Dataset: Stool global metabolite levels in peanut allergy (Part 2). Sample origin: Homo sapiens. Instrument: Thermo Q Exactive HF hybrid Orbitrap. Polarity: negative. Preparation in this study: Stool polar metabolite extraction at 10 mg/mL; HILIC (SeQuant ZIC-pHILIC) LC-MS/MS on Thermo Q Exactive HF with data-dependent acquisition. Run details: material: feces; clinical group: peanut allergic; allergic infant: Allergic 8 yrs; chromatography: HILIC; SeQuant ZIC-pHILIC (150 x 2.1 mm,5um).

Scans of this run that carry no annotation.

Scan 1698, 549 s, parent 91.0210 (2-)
```text
59.0128=63,
59.9662=105,
74.9897=999,
75.9612=44,
91.0211=179,
93.0004=694
```

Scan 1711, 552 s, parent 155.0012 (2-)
```text
79.9563=300,
80.9642=15,
94.9799=279,
136.9906=30,
155.0014=999
```

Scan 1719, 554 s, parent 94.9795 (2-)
```text
76.9690=999,
94.9796=418
```

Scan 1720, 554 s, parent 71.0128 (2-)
```text
71.0129=999,
76.7148=67,
76.7199=75,
80.1536=68,
80.1662=73,
83.8362=71,
83.8445=68,
83.8502=87,
83.8609=65,
87.7937=98
```

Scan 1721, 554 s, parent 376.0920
```text
79.9562=186,
94.9798=155,
155.0014=999
```

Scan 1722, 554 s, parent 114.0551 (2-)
```text
54.1259=13,
61.5878=11,
70.6971=13,
76.4929=11,
76.5106=12,
77.9416=13,
87.5333=14,
112.1832=11,
114.0551=999,
121.7838=13
```

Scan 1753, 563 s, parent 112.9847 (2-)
```text
57.0334=31,
68.9947=999,
85.0286=168,
112.9849=56
```

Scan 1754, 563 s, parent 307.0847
```text
71.0129=95,
85.0092=94,
115.0199=180,
127.0198=37,
157.0309=52,
175.0412=68,
187.0415=102,
217.0526=31,
247.0635=514,
307.0851=999
```

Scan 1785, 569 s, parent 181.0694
```text
72.0080=74,
73.0112=12,
93.0337=41,
94.0370=65,
119.0495=35,
120.0527=147,
137.0235=77,
137.0595=20,
164.0430=436,
181.0698=999
```

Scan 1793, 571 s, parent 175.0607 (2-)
```text
74.0237=54,
85.0649=271,
87.0078=96,
113.0599=246,
115.0392=635,
131.0453=112,
131.0704=65,
145.0611=141,
157.0502=117,
175.0604=999
```

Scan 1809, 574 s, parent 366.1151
```text
61.9873=999,
366.1147=45
```

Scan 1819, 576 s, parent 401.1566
```text
59.0127=132,
89.0232=66,
100.0393=79,
101.0234=178,
119.0341=392,
119.0488=92,
163.0389=48,
180.0663=999,
220.0828=129,
401.1570=103
```

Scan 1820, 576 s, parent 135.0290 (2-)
```text
59.0127=91,
71.0124=54,
72.9920=88,
75.0077=872,
87.0077=297,
89.0232=19,
117.0179=78,
121.7879=19,
135.0291=999
```

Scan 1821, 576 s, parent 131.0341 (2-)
```text
57.0332=316,
70.6982=275,
71.0122=271,
77.0739=312,
77.1558=221,
85.0280=999,
96.2289=217,
97.1671=265,
121.7875=235,
133.6360=384
```

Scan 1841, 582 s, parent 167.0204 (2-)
```text
69.0084=33,
96.0193=49,
97.0034=14,
124.0144=238,
142.0249=15,
167.0206=999
```

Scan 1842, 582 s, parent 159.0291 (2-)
```text
55.0176=22,
57.0335=89,
69.0335=35,
72.9920=57,
85.0285=999,
87.0440=23,
97.0285=227,
115.0756=117,
159.0289=24
```

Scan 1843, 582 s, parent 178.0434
```text
72.9921=648,
73.9955=249,
77.0058=162,
85.0285=512,
86.0318=999,
98.0319=375,
129.0178=110,
130.0218=604,
160.0328=888,
178.0428=175
```

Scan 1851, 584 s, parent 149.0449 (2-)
```text
54.1280=313,
59.0126=999,
74.3927=345,
80.9624=325,
84.6384=307,
84.6827=318,
107.8816=388,
134.1357=301,
149.0447=970,
156.4605=416
```

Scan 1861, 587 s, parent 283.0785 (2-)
```text
61.9873=999
```

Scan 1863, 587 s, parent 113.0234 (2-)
```text
57.0331=65,
68.9947=999,
85.0284=250,
113.0230=32
```

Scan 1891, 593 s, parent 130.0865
```text
58.9360=8,
77.9442=15,
107.8714=10,
107.8824=9,
119.9432=9,
120.0375=9,
130.0865=999
```

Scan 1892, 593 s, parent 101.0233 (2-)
```text
55.0177=193,
56.9946=999,
60.9917=469,
73.0280=181,
76.8431=139,
77.9422=147,
83.9306=136,
83.9916=139,
101.0234=181,
107.8811=155
```

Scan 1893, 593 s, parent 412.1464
```text
85.0285=76,
87.0074=20,
93.0334=27,
191.0559=999
```

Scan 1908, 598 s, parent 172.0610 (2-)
```text
126.0549=42,
128.0708=589,
172.0611=999
```

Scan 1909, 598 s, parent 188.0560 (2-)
```text
71.0127=126,
73.0285=232,
82.0652=215,
115.0027=424,
126.0553=107,
128.0344=51,
144.0658=465,
170.0453=57,
170.0819=75,
188.0561=999
```

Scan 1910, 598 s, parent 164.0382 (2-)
```text
60.9741=56,
63.9614=429,
72.0077=140,
76.9693=428,
79.9563=544,
100.0394=794,
147.0445=324,
149.0145=95,
164.0382=999,
184.4153=41
```

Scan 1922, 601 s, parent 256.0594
```text
59.0126=130,
80.8798=41,
80.9351=25,
89.0232=32,
100.0396=73,
101.0232=125,
107.8761=30,
119.0340=274,
133.9979=38,
256.0597=999
```

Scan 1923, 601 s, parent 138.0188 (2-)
```text
66.0337=90,
94.0288=999,
138.0189=282
```

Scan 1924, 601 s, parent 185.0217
```text
58.9383=190,
70.9898=195,
70.9999=289,
74.0389=184,
74.0509=233,
79.9561=999,
94.9796=758,
107.8833=284,
156.1478=365,
159.0721=215
```

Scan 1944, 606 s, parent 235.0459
```text
73.0285=54,
87.0078=999,
125.0235=64,
127.0393=45,
129.0185=386,
145.0136=54,
155.0343=57,
199.0251=40,
220.1461=37,
235.0462=177
```
